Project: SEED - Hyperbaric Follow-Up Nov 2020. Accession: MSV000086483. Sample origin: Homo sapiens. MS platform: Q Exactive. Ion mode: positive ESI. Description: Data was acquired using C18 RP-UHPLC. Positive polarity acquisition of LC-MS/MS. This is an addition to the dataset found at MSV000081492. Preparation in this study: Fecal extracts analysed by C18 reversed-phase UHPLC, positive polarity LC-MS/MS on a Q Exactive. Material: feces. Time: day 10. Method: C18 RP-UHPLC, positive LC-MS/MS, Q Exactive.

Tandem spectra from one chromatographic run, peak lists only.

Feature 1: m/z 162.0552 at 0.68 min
84.9603,"13" 139.0296,"7" 144.0444,"12" 162.0551,"100"

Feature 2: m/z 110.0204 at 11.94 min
72.9378,"6" 77.9994,"10" 87.0047,"100" 90.9482,"2" 96.0098,"10"
